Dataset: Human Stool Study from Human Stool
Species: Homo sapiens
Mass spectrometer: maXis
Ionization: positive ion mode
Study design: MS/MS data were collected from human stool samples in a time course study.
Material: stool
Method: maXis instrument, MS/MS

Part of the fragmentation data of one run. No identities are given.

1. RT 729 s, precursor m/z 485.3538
485.353 100
313.265 4
483.341 3
209.041 3
465.337 3
204.013 3
227.173 3
483.459 2
183.143 2
135.123 2
131.107 2
257.242 2
151.079 2
189.167 2
428.405 2
195.062 2
335.162 2
440.365 2
483.113 2
483.296 2
173.131 2
176.148 2
120.083 2
170.997 2
171.075 2
332.020 2
467.332 2
149.135 2

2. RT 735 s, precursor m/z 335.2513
335.250 100
215.023 21
157.012 18
267.091 16
168.978 16
189.005 15
277.251 15
155.019 15
130.864 14
170.992 14
93.072 14
117.065 13
147.043 13
149.021 13
150.023 12
155.003 12
161.121 12
119.085 12
128.979 12
173.043 12
165.019 12
189.166 12
200.851 12
215.939 12
95.088 12
232.128 11
289.255 11
138.136 11

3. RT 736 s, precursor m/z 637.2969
581.235 100
525.174 51
393.080 43
337.019 35
582.238 32
637.296 28
469.110 12
394.084 11
147.115 10
583.240 10
526.178 10
338.022 5
239.045 5
335.249 5
295.105 5
327.222 4

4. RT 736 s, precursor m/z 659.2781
659.278 100
335.253 23
301.131 9
381.288 8
583.243 8
639.314 5
394.061 5
165.088 5
229.145 5
199.151 4
581.237 4
657.399 4
327.225 4
325.210 4
410.372 4
498.659 4
325.185 4
331.119 4
221.143 4
469.362 4
285.273 4
584.185 4
511.358 4
205.133 3
293.057 3
354.100 3
449.530 3
513.193 3

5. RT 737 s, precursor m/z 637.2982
581.235 100
393.080 47
525.174 40
582.239 38
337.020 35
637.298 31
147.115 11
526.177 8
239.043 8
469.111 7
583.236 7
394.086 6
338.023 5
327.220 4

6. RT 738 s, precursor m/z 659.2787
659.279 100
381.288 12
301.132 11
159.077 10
583.240 10
351.235 9
335.259 9
581.460 8
657.389 8
637.313 8
351.330 8
525.187 7
378.271 7
395.083 7
277.213 7
135.114 7
147.082 6
392.232 6
173.129 6
499.414 6
350.287 6
130.056 6
169.089 6
277.140 6
285.179 6
610.343 6
302.145 6
333.263 6

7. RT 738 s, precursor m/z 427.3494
165.088 100
147.113 48
105.069 33
166.094 30
205.122 29
177.090 26
321.073 25
203.106 24
161.128 24
409.343 24
149.133 23
232.035 22
149.095 22
191.109 21
349.108 21
248.100 21
131.079 20
121.098 20
201.162 20
203.183 19
215.179 18
139.985 18
173.097 18
242.033 18
424.476 17
191.176 17
377.055 16
311.664 16

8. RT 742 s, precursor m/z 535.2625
535.264 100
463.276 5
507.263 4
476.253 3
311.214 2
165.087 2
461.224 2
310.976 2
492.242 2
395.081 1
448.249 1
447.244 1
447.209 1
477.250 1
506.223 1
533.363 1
312.150 1
274.950 1
283.185 1
502.390 1
520.236 1
508.270 1
532.358 1
415.080 1
335.026 1
283.957 1
352.996 1
302.963 1

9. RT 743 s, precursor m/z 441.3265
441.326 100
158.032 36
305.279 24
219.172 19
121.099 17
165.090 16
189.160 13
137.100 13
133.099 13
155.013 11
207.170 11
187.009 11
199.072 11
150.979 10
190.103 10
203.015 10
173.092 10
166.984 9
177.161 9
217.190 9
142.938 9
177.036 9
401.122 9
131.000 9
398.312 8
94.987 8
190.016 8
340.095 8

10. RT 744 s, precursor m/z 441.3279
441.325 100
158.031 50
109.101 28
163.145 27
219.172 22
305.274 20
177.000 19
158.067 19
147.114 19
177.987 18
165.088 18
241.194 18
137.127 17
306.299 17
133.098 17
161.127 16
149.134 16
316.169 16
439.303 15
160.990 15
137.101 14
229.124 14
296.073 14
135.078 13
315.154 13
113.001 13
118.982 13
225.095 13

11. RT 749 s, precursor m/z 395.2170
174.988 100
158.993 63
170.993 55
173.008 39
189.002 38
184.984 34
190.999 31
199.023 27
156.977 25
131.000 25
176.985 24
167.035 23
160.989 23
313.161 22
185.008 22
191.018 21
153.018 21
315.157 21
331.174 19
142.996 19
155.036 19
187.000 18
187.023 17
157.011 17
145.013 16
186.979 16
199.000 15
209.082 14

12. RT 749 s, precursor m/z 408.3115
408.311 100
113.001 42
191.105 33
173.095 27
135.117 25
169.026 25
163.147 25
361.299 24
161.128 24
177.159 23
196.988 19
317.219 18
137.875 17
196.091 17
260.136 17
129.074 16
203.029 16
233.101 16
283.239 16
107.084 16
104.067 16
238.074 16
362.361 16
151.111 15
184.074 15
279.099 15
291.172 15
189.005 15
